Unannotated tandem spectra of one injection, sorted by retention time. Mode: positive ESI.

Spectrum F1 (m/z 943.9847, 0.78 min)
mz 868.5181 intensity 64; mz 859.1548 intensity 45; mz 845.2967 intensity 89; mz 681.3987 intensity 69; mz 641.0511 intensity 62; mz 637.3463 intensity 53; mz 623.1010 intensity 100; mz 621.2946 intensity 56; mz 532.6982 intensity 71; mz 464.9265 intensity 82; mz 446.9243 intensity 73; mz 443.7967 intensity 67; mz 361.0563 intensity 91; mz 357.0096 intensity 60

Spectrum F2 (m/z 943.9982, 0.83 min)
mz 941.0765 intensity 100; mz 921.9927 intensity 54; mz 653.3591 intensity 50; mz 628.1194 intensity 64; mz 566.9233 intensity 43; mz 555.8683 intensity 44; mz 550.8334 intensity 49; mz 470.8294 intensity 61; mz 464.8185 intensity 58; mz 455.0110 intensity 51; mz 421.9141 intensity 51; mz 365.1364 intensity 51; mz 345.9938 intensity 50; mz 221.9527 intensity 87

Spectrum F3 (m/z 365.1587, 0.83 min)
mz 363.2864 intensity 96; mz 323.1821 intensity 75; mz 321.1680 intensity 72; mz 319.1574 intensity 83; mz 317.2248 intensity 65; mz 277.0801 intensity 68; mz 253.0225 intensity 77; mz 207.1161 intensity 79; mz 205.0922 intensity 68; mz 183.1130 intensity 76; mz 183.0578 intensity 72; mz 170.0092 intensity 63; mz 167.0603 intensity 92; mz 163.0656 intensity 100

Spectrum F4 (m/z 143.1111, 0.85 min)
mz 143.1119 intensity 100; mz 125.1033 intensity 19; mz 113.9632 intensity 23; mz 107.0817 intensity 19; mz 102.0058 intensity 21; mz 97.1071 intensity 23

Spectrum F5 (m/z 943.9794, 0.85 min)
mz 904.0516 intensity 65; mz 903.0389 intensity 52; mz 827.7556 intensity 33; mz 701.3295 intensity 29; mz 615.0522 intensity 38; mz 544.9092 intensity 39; mz 534.9973 intensity 27; mz 490.0273 intensity 57; mz 426.8748 intensity 30; mz 374.1945 intensity 70; mz 301.1556 intensity 100; mz 183.0966 intensity 42

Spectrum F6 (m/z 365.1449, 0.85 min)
mz 330.1693 intensity 37; mz 301.1375 intensity 56; mz 298.1192 intensity 30; mz 266.0984 intensity 80; mz 233.0644 intensity 39; mz 229.0719 intensity 58; mz 225.0694 intensity 100; mz 189.9787 intensity 30; mz 189.0240 intensity 46; mz 167.0742 intensity 68; mz 164.1205 intensity 63; mz 158.9742 intensity 62; mz 130.9838 intensity 63; mz 97.1029 intensity 70

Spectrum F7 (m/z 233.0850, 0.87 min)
mz 216.2041 intensity 74; mz 209.0043 intensity 71; mz 204.0068 intensity 54; mz 197.0923 intensity 50; mz 157.0922 intensity 37; mz 149.1017 intensity 100; mz 124.9994 intensity 14

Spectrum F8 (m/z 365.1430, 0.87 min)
mz 337.1714 intensity 35; mz 324.1790 intensity 38; mz 319.1665 intensity 40; mz 305.1177 intensity 42; mz 251.0506 intensity 42; mz 223.1073 intensity 97; mz 209.0937 intensity 50; mz 201.1300 intensity 44; mz 188.9810 intensity 45; mz 185.0915 intensity 55; mz 183.1067 intensity 100; mz 181.0627 intensity 39; mz 157.0894 intensity 62; mz 85.0690 intensity 55

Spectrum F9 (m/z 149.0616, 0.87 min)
mz 149.0633 intensity 100; mz 113.0680 intensity 13; mz 105.0423 intensity 17; mz 90.9069 intensity 15; mz 88.0523 intensity 12

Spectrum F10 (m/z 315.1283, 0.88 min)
mz 313.3057 intensity 11; mz 313.1821 intensity 14; mz 292.1599 intensity 13; mz 291.0694 intensity 11; mz 265.0283 intensity 14; mz 239.1403 intensity 21; mz 203.0990 intensity 17; mz 197.0815 intensity 15; mz 179.1152 intensity 11; mz 157.0737 intensity 14; mz 149.0721 intensity 100; mz 149.0474 intensity 26; mz 121.0694 intensity 11; mz 109.1013 intensity 15

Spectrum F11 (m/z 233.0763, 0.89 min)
mz 227.9853 intensity 56; mz 209.9825 intensity 73; mz 199.0826 intensity 81; mz 191.0245 intensity 93; mz 157.0959 intensity 75; mz 111.0888 intensity 100

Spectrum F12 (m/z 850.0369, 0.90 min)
mz 810.0447 intensity 22; mz 809.9898 intensity 15; mz 809.9469 intensity 15; mz 809.0758 intensity 18; mz 809.0281 intensity 15; mz 808.9842 intensity 19; mz 807.9863 intensity 100; mz 592.0507 intensity 15; mz 543.9934 intensity 14; mz 357.9293 intensity 18; mz 317.9057 intensity 13; mz 276.9088 intensity 17; mz 256.1557 intensity 21; mz 227.9370 intensity 18

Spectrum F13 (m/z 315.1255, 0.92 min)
mz 299.2793 intensity 42; mz 292.1220 intensity 26; mz 253.1104 intensity 5; mz 247.2192 intensity 21; mz 233.1041 intensity 21; mz 215.1136 intensity 23; mz 211.1954 intensity 22; mz 183.1001 intensity 32; mz 183.0659 intensity 27; mz 171.1330 intensity 27; mz 150.1908 intensity 7; mz 150.0625 intensity 75; mz 149.0592 intensity 100; mz 105.0374 intensity 70

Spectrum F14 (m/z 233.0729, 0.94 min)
mz 231.2269 intensity 14; mz 227.9518 intensity 71; mz 217.0997 intensity 47; mz 216.1691 intensity 65; mz 215.1239 intensity 100; mz 209.0013 intensity 49; mz 204.9521 intensity 43; mz 199.0878 intensity 47; mz 192.9733 intensity 63; mz 177.9692 intensity 75; mz 171.1377 intensity 49

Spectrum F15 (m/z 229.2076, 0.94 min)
mz 224.8842 intensity 15; mz 209.2040 intensity 36; mz 182.9876 intensity 48; mz 169.0733 intensity 80; mz 167.0660 intensity 32; mz 166.0119 intensity 56; mz 149.0608 intensity 100; mz 145.1102 intensity 45; mz 89.0552 intensity 54

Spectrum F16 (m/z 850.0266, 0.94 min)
mz 808.9731 intensity 20; mz 808.0296 intensity 66; mz 807.9656 intensity 100; mz 693.9424 intensity 12; mz 675.9545 intensity 16; mz 610.2951 intensity 12; mz 581.2992 intensity 12; mz 431.9482 intensity 12; mz 379.0036 intensity 16; mz 295.1792 intensity 14; mz 245.9476 intensity 15; mz 243.9358 intensity 12; mz 227.9252 intensity 20; mz 183.1007 intensity 12

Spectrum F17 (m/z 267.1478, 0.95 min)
mz 267.1494 intensity 100; mz 263.0471 intensity 14; mz 251.2227 intensity 17; mz 251.0759 intensity 19; mz 250.1539 intensity 25; mz 234.9631 intensity 32; mz 209.0652 intensity 32; mz 191.0901 intensity 30; mz 183.0947 intensity 59; mz 182.9764 intensity 38; mz 155.0443 intensity 26; mz 107.0455 intensity 24

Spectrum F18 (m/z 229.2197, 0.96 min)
mz 229.2195 intensity 100; mz 224.0357 intensity 25; mz 211.0968 intensity 35; mz 209.1132 intensity 12; mz 205.1577 intensity 4; mz 190.0071 intensity 20; mz 187.1714 intensity 25; mz 183.0998 intensity 26; mz 159.9531 intensity 20; mz 149.0578 intensity 26; mz 99.0423 intensity 18

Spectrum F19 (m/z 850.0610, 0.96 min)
mz 850.0541 intensity 35; mz 809.0132 intensity 14; mz 808.9399 intensity 28; mz 808.0146 intensity 100; mz 807.9395 intensity 28; mz 675.9788 intensity 15; mz 563.9338 intensity 15; mz 431.9702 intensity 7; mz 372.9917 intensity 8; mz 299.9060 intensity 9; mz 291.9451 intensity 10; mz 285.0991 intensity 7; mz 269.9363 intensity 9; mz 227.9061 intensity 15

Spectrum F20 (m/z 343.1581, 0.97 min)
mz 327.1994 intensity 13; mz 326.0846 intensity 16; mz 307.1905 intensity 17; mz 301.1186 intensity 19; mz 267.1460 intensity 18; mz 207.0983 intensity 21; mz 184.0911 intensity 23; mz 183.1099 intensity 73; mz 183.0903 intensity 100; mz 179.0592 intensity 13; mz 169.0465 intensity 34; mz 165.0764 intensity 20; mz 163.0776 intensity 67; mz 157.0817 intensity 30

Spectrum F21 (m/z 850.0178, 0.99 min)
mz 850.0131 intensity 32; mz 808.9972 intensity 26; mz 808.9594 intensity 27; mz 807.9890 intensity 100; mz 675.9855 intensity 13; mz 583.9809 intensity 14; mz 563.9887 intensity 14; mz 563.9500 intensity 13; mz 543.9414 intensity 15; mz 469.9597 intensity 12; mz 451.9645 intensity 12; mz 404.9334 intensity 18; mz 337.9518 intensity 14; mz 299.9405 intensity 12

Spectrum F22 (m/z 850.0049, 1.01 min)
mz 850.0048 intensity 55; mz 847.2251 intensity 14; mz 809.0612 intensity 40; mz 808.9754 intensity 19; mz 808.0823 intensity 35; mz 808.0443 intensity 41; mz 807.9567 intensity 100; mz 676.0372 intensity 21; mz 451.9177 intensity 15; mz 436.9351 intensity 18; mz 431.9822 intensity 14; mz 299.9209 intensity 16; mz 291.0680 intensity 13; mz 248.9108 intensity 15

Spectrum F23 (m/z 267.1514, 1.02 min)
mz 267.1489 intensity 100; mz 249.1263 intensity 14; mz 225.1058 intensity 13; mz 208.9824 intensity 12; mz 199.0674 intensity 10; mz 194.0790 intensity 14; mz 193.1509 intensity 12; mz 185.1455 intensity 11; mz 183.1164 intensity 15; mz 183.0896 intensity 18; mz 163.1451 intensity 15; mz 146.1011 intensity 12; mz 97.9632 intensity 13; mz 97.1083 intensity 11

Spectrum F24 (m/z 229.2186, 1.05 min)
mz 229.2181 intensity 100; mz 211.1109 intensity 20; mz 185.0550 intensity 26; mz 169.1441 intensity 27; mz 167.0606 intensity 20; mz 164.9837 intensity 19; mz 153.0880 intensity 11; mz 150.0656 intensity 32; mz 121.0707 intensity 26; mz 103.0788 intensity 23

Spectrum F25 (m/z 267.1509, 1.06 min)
mz 251.2361 intensity 74; mz 245.0690 intensity 84; mz 238.9399 intensity 55; mz 236.9148 intensity 57; mz 231.1400 intensity 61; mz 221.1140 intensity 77; mz 209.0851 intensity 75; mz 196.0091 intensity 62; mz 185.1213 intensity 55; mz 171.0879 intensity 73; mz 165.1663 intensity 59; mz 139.1171 intensity 100; mz 107.0523 intensity 81; mz 95.0852 intensity 89

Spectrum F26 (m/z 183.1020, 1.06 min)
mz 167.0857 intensity 17; mz 165.1159 intensity 15; mz 165.0795 intensity 9; mz 160.9587 intensity 15; mz 159.9688 intensity 100; mz 151.1387 intensity 28; mz 142.9706 intensity 21; mz 131.9907 intensity 22; mz 126.9929 intensity 24; mz 125.0663 intensity 34; mz 114.8747 intensity 7; mz 113.9727 intensity 14

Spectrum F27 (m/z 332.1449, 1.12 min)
mz 315.1093 intensity 8; mz 314.2723 intensity 7; mz 313.1852 intensity 6; mz 303.1780 intensity 9; mz 303.0836 intensity 9; mz 291.0161 intensity 7; mz 288.9944 intensity 10; mz 258.8623 intensity 7; mz 220.0934 intensity 10; mz 199.0594 intensity 6; mz 183.0957 intensity 6; mz 168.0411 intensity 9; mz 149.0602 intensity 100; mz 107.0660 intensity 9

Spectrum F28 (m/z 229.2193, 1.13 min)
mz 215.0597 intensity 65; mz 213.0706 intensity 51; mz 211.1421 intensity 100; mz 211.0968 intensity 81; mz 192.1992 intensity 67; mz 191.1836 intensity 50; mz 181.9427 intensity 60; mz 175.1073 intensity 47; mz 169.0416 intensity 58; mz 155.1147 intensity 51; mz 149.0652 intensity 55; mz 123.0791 intensity 63; mz 103.0763 intensity 96; mz 95.0847 intensity 86

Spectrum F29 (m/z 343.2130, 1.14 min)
mz 331.2070 intensity 9; mz 309.2185 intensity 6; mz 249.1029 intensity 6; mz 199.0020 intensity 10; mz 185.1333 intensity 4; mz 184.1186 intensity 14; mz 183.1026 intensity 100; mz 181.0915 intensity 17; mz 175.1219 intensity 12; mz 164.1008 intensity 19; mz 164.0769 intensity 18; mz 163.0785 intensity 58; mz 163.0542 intensity 9; mz 143.1027 intensity 12

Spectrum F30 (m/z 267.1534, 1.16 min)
mz 251.8794 intensity 55; mz 249.2312 intensity 55; mz 249.1441 intensity 65; mz 239.0110 intensity 74; mz 237.2280 intensity 73; mz 227.1904 intensity 55; mz 192.1853 intensity 81; mz 189.0856 intensity 74; mz 183.1005 intensity 64; mz 177.1378 intensity 83; mz 127.0807 intensity 100; mz 123.1225 intensity 55; mz 119.0880 intensity 58; mz 81.0717 intensity 68

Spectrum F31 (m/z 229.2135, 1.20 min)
mz 229.2110 intensity 100; mz 227.0941 intensity 12; mz 210.1417 intensity 4; mz 209.1922 intensity 16; mz 205.1816 intensity 11; mz 173.1677 intensity 10; mz 137.1047 intensity 9; mz 121.0977 intensity 20; mz 101.0582 intensity 19; mz 97.0613 intensity 14

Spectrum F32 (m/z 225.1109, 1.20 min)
mz 225.1139 intensity 100; mz 211.0567 intensity 4; mz 209.1550 intensity 16; mz 191.2012 intensity 16; mz 183.0979 intensity 19; mz 154.9839 intensity 15; mz 118.9346 intensity 16; mz 96.0831 intensity 15; mz 95.0844 intensity 20

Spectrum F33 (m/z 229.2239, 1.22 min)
mz 229.2233 intensity 100; mz 213.1413 intensity 18; mz 211.0914 intensity 12; mz 210.2150 intensity 14; mz 207.0603 intensity 9; mz 169.1242 intensity 17; mz 150.0709 intensity 16; mz 149.0613 intensity 14; mz 125.1055 intensity 24; mz 118.0967 intensity 14; mz 117.0982 intensity 14; mz 103.0818 intensity 21; mz 89.0628 intensity 19; mz 85.1015 intensity 13

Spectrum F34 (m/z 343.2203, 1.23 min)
mz 341.2754 intensity 6; mz 341.2163 intensity 9; mz 325.1173 intensity 9; mz 319.2520 intensity 13; mz 275.1570 intensity 7; mz 221.9402 intensity 11; mz 216.0407 intensity 12; mz 210.0809 intensity 10; mz 183.1025 intensity 100; mz 172.1114 intensity 12; mz 165.0927 intensity 16; mz 164.0793 intensity 16; mz 163.0753 intensity 53; mz 105.0357 intensity 12

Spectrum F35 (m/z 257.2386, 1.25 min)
mz 238.2339 intensity 95; mz 237.2276 intensity 37; mz 237.1176 intensity 43; mz 237.0895 intensity 30; mz 223.1324 intensity 18; mz 215.2131 intensity 100; mz 196.2241 intensity 29; mz 133.0928 intensity 36; mz 127.1134 intensity 32; mz 126.1403 intensity 45; mz 109.1109 intensity 43; mz 101.0632 intensity 48; mz 100.0773 intensity 62; mz 99.0850 intensity 59

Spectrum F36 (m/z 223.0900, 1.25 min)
mz 216.9473 intensity 52; mz 205.0291 intensity 52; mz 203.0542 intensity 18; mz 196.0736 intensity 65; mz 165.1361 intensity 57; mz 159.9706 intensity 38; mz 155.0019 intensity 100

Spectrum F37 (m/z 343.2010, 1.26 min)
mz 315.0702 intensity 9; mz 308.9466 intensity 8; mz 308.1301 intensity 5; mz 301.0461 intensity 6; mz 298.1695 intensity 8; mz 249.0000 intensity 10; mz 237.1334 intensity 9; mz 227.1805 intensity 10; mz 184.1062 intensity 12; mz 183.1071 intensity 100; mz 181.0638 intensity 11; mz 164.0868 intensity 9; mz 163.0807 intensity 50; mz 105.0391 intensity 16

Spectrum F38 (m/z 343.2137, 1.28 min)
mz 335.2306 intensity 26; mz 301.2153 intensity 17; mz 279.1565 intensity 24; mz 273.2006 intensity 19; mz 273.1727 intensity 17; mz 229.0775 intensity 21; mz 184.1338 intensity 35; mz 183.1200 intensity 42; mz 183.0937 intensity 100; mz 164.0923 intensity 30; mz 163.1001 intensity 24; mz 163.0708 intensity 75; mz 155.1183 intensity 28; mz 91.0544 intensity 38

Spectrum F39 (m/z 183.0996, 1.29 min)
mz 177.9582 intensity 28; mz 165.1038 intensity 40; mz 165.0705 intensity 36; mz 159.9566 intensity 100; mz 141.9405 intensity 35; mz 140.9748 intensity 24; mz 125.0667 intensity 32; mz 123.0964 intensity 57

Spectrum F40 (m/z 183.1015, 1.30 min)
mz 178.0075 intensity 30; mz 177.9653 intensity 42; mz 167.0755 intensity 20; mz 165.1075 intensity 72; mz 164.9663 intensity 26; mz 164.0747 intensity 31; mz 160.9766 intensity 21; mz 159.9626 intensity 57; mz 141.9551 intensity 100; mz 132.9729 intensity 29; mz 131.9658 intensity 20; mz 113.9712 intensity 38; mz 97.9810 intensity 35; mz 85.0608 intensity 32

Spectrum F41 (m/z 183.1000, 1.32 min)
mz 177.9868 intensity 16; mz 167.1002 intensity 17; mz 165.0841 intensity 12; mz 160.9635 intensity 21; mz 159.9673 intensity 100; mz 158.9884 intensity 14; mz 141.9666 intensity 20; mz 141.9507 intensity 21; mz 138.9943 intensity 13; mz 131.9973 intensity 13; mz 115.9786 intensity 27; mz 113.9783 intensity 21; mz 113.9550 intensity 20

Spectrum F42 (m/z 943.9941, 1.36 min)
mz 943.9854 intensity 100; mz 932.7501 intensity 1; mz 901.9850 intensity 5; mz 761.2509 intensity 4; mz 723.9982 intensity 4; mz 665.9238 intensity 3; mz 585.3065 intensity 2; mz 523.0898 intensity 5; mz 418.0155 intensity 5; mz 183.0933 intensity 7

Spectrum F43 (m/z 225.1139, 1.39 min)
mz 225.1107 intensity 100; mz 207.1160 intensity 19; mz 203.0760 intensity 10; mz 150.0544 intensity 5; mz 114.9613 intensity 16; mz 96.9343 intensity 14

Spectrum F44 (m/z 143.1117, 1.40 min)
mz 143.1086 intensity 100; mz 125.1122 intensity 21; mz 125.0941 intensity 40; mz 107.0847 intensity 11; mz 84.0464 intensity 15

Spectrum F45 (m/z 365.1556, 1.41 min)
mz 342.1904 intensity 71; mz 341.1884 intensity 53; mz 337.2231 intensity 61; mz 335.1837 intensity 60; mz 331.2200 intensity 56; mz 319.2107 intensity 70; mz 303.1000 intensity 89; mz 301.1508 intensity 56; mz 278.0178 intensity 63; mz 239.1324 intensity 100; mz 204.1408 intensity 91; mz 183.1002 intensity 96; mz 170.0687 intensity 64

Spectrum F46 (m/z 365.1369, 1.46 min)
mz 365.1407 intensity 100; mz 363.2404 intensity 8; mz 363.1708 intensity 11; mz 343.1736 intensity 9; mz 342.1746 intensity 13; mz 320.1646 intensity 10; mz 301.0917 intensity 18; mz 297.1298 intensity 9; mz 285.1186 intensity 6; mz 283.1257 intensity 13; mz 279.0267 intensity 13; mz 228.0029 intensity 13; mz 180.0863 intensity 19; mz 104.0515 intensity 15

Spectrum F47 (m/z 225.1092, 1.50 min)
mz 216.9252 intensity 28; mz 207.9837 intensity 26; mz 207.2061 intensity 9; mz 207.1347 intensity 21; mz 201.0418 intensity 22; mz 193.0457 intensity 22; mz 183.0982 intensity 100; mz 119.0561 intensity 48; mz 95.0844 intensity 28

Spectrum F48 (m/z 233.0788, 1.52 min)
mz 233.0755 intensity 100; mz 215.1622 intensity 9; mz 209.9639 intensity 7; mz 196.1077 intensity 14; mz 189.0329 intensity 12

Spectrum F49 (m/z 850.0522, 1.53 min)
mz 850.0439 intensity 40; mz 807.9924 intensity 100; mz 727.2779 intensity 9; mz 693.9724 intensity 9; mz 675.9901 intensity 10; mz 675.9524 intensity 11; mz 565.9017 intensity 8; mz 563.9655 intensity 10; mz 440.0022 intensity 9; mz 431.9387 intensity 9; mz 348.9754 intensity 9; mz 319.9315 intensity 9; mz 295.9540 intensity 10; mz 245.9275 intensity 10

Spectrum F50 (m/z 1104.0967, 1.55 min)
mz 1040.0046 intensity 11; mz 978.0237 intensity 6; mz 977.9288 intensity 6; mz 977.8806 intensity 10; mz 943.9855 intensity 7; mz 763.9334 intensity 7; mz 637.1908 intensity 9; mz 331.7700 intensity 9; mz 281.0901 intensity 8; mz 184.1016 intensity 29; mz 183.2037 intensity 9; mz 183.1032 intensity 100; mz 181.0790 intensity 11; mz 181.0527 intensity 9

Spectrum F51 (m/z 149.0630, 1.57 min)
mz 84.9625 intensity 100

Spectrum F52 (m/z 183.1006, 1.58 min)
mz 183.0986 intensity 100; mz 179.0340 intensity 2; mz 165.0881 intensity 2; mz 164.9593 intensity 1; mz 159.9679 intensity 10; mz 141.9568 intensity 3; mz 121.0996 intensity 2; mz 113.9639 intensity 3; mz 109.0992 intensity 5; mz 100.0483 intensity 2; mz 97.9665 intensity 3; mz 97.0615 intensity 3

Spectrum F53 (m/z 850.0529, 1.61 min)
mz 850.0636 intensity 41; mz 809.0640 intensity 8; mz 809.0106 intensity 20; mz 808.0042 intensity 100; mz 693.9981 intensity 7; mz 675.9736 intensity 11; mz 655.9858 intensity 17; mz 636.2441 intensity 7; mz 534.1431 intensity 7; mz 523.9420 intensity 6; mz 411.9399 intensity 6; mz 348.9841 intensity 6; mz 299.9423 intensity 8; mz 236.9517 intensity 8

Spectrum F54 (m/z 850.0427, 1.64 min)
mz 850.0502 intensity 59; mz 808.9908 intensity 61; mz 808.9195 intensity 27; mz 808.1149 intensity 52; mz 808.0547 intensity 44; mz 807.9955 intensity 100; mz 807.9458 intensity 47; mz 593.4493 intensity 24; mz 563.9756 intensity 27; mz 436.9809 intensity 23; mz 340.9849 intensity 24; mz 325.2422 intensity 27; mz 320.9173 intensity 27; mz 256.9724 intensity 28

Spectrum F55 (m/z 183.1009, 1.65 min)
mz 183.0979 intensity 100; mz 165.0894 intensity 16; mz 160.9692 intensity 6; mz 159.9698 intensity 22; mz 148.0847 intensity 4; mz 147.0693 intensity 3; mz 143.9664 intensity 6; mz 142.9618 intensity 3; mz 141.9577 intensity 8; mz 131.9767 intensity 8; mz 97.9767 intensity 7

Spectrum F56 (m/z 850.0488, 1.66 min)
mz 850.0504 intensity 38; mz 809.0070 intensity 22; mz 808.0078 intensity 100; mz 695.9880 intensity 8; mz 675.9826 intensity 11; mz 607.3041 intensity 9; mz 595.0945 intensity 6; mz 592.0122 intensity 6; mz 563.9717 intensity 8; mz 552.0480 intensity 6; mz 543.9545 intensity 10; mz 452.9564 intensity 7; mz 418.0030 intensity 6; mz 319.9440 intensity 7

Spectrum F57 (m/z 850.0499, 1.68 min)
mz 850.0566 intensity 43; mz 808.9981 intensity 20; mz 808.0925 intensity 9; mz 807.9986 intensity 100; mz 695.9971 intensity 15; mz 635.9898 intensity 8; mz 563.9690 intensity 16; mz 554.7417 intensity 9; mz 318.9289 intensity 8; mz 255.8936 intensity 8; mz 250.9124 intensity 9; mz 248.9120 intensity 10; mz 245.0125 intensity 9; mz 192.9526 intensity 8

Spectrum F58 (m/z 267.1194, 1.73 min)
mz 267.1155 intensity 100; mz 265.1078 intensity 12; mz 249.0983 intensity 9; mz 249.0707 intensity 12; mz 238.8345 intensity 7; mz 223.0887 intensity 16; mz 209.0906 intensity 12; mz 209.0707 intensity 19; mz 206.8503 intensity 10; mz 205.1505 intensity 10; mz 183.0966 intensity 26; mz 166.0910 intensity 14; mz 129.1201 intensity 14; mz 113.0882 intensity 16

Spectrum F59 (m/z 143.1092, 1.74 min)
mz 143.1066 intensity 100; mz 125.0965 intensity 32; mz 107.0808 intensity 19; mz 95.0784 intensity 16

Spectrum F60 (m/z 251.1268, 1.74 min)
mz 236.2058 intensity 75; mz 125.0170 intensity 100; mz 99.1191 intensity 26; mz 99.0970 intensity 29

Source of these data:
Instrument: maXis
Sample: run type: blank
Title: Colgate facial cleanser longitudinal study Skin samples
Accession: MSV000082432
